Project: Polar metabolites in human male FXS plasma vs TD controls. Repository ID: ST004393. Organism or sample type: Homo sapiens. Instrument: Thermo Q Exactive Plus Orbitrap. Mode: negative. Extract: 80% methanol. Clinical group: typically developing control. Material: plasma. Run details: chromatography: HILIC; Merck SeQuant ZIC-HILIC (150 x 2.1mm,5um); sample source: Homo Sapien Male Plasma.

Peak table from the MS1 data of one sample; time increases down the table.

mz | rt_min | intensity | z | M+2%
131.035 | 0.64 | 7.0e5 | 1 | -
152.034 | 0.66 | 8.9e4 | - | -
104.024 | 0.71 | 1.6e5 | - | -
100.998 | 0.71 | 1.5e5 | - | -
84.027 | 0.71 | 1.4e5 | - | -
115.014 | 0.71 | 1.4e5 | - | -
93.045 | 0.71 | 1.2e5 | - | -
79.029 | 0.71 | 1.1e5 | - | -
76.987 | 0.71 | 1.1e5 | - | -
84.019 | 0.71 | 1.0e5 | - | -
123.030 | 0.71 | 9.8e4 | - | -
180.077 | 0.71 | 9.3e4 | - | -
155.045 | 0.71 | 9.2e4 | - | -
187.073 | 0.71 | 8.3e4 | - | -
123.066 | 0.71 | 7.9e4 | - | -
106.036 | 0.71 | 7.7e4 | - | -
119.043 | 0.71 | 7.7e4 | - | -
92.013 | 0.71 | 7.6e4 | - | -
146.046 | 0.71 | 7.5e4 | - | -
122.054 | 0.71 | 7.3e4 | - | -
124.014 | 0.71 | 7.2e4 | - | -
149.082 | 0.71 | 7.1e4 | - | -
126.030 | 0.71 | 6.7e4 | - | -
137.046 | 0.73 | 1.0e5 | - | -
160.070 | 0.73 | 9.0e4 | - | -
192.077 | 0.73 | 6.8e4 | - | -
197.082 | 0.73 | 6.7e4 | - | -
73.016 | 0.76 | 9.0e4 | - | -
94.976 | 0.78 | 6.6e4 | - | -
99.044 | 0.83 | 6.5e4 | - | -
121.059 | 0.86 | 8.5e4 | - | -
157.086 | 0.86 | 8.2e4 | - | -
215.093 | 0.86 | 7.1e4 | - | -
190.062 | 0.86 | 7.1e4 | - | -
123.066 | 0.86 | 6.8e4 | - | -
154.983 | 0.90 | 9.2e4 | - | -
152.038 | 0.98 | 9.6e4 | - | -
107.037 | 1.02 | 1.3e5 | - | -
94.040 | 1.10 | 1.1e5 | - | -
115.014 | 1.10 | 1.0e5 | - | -
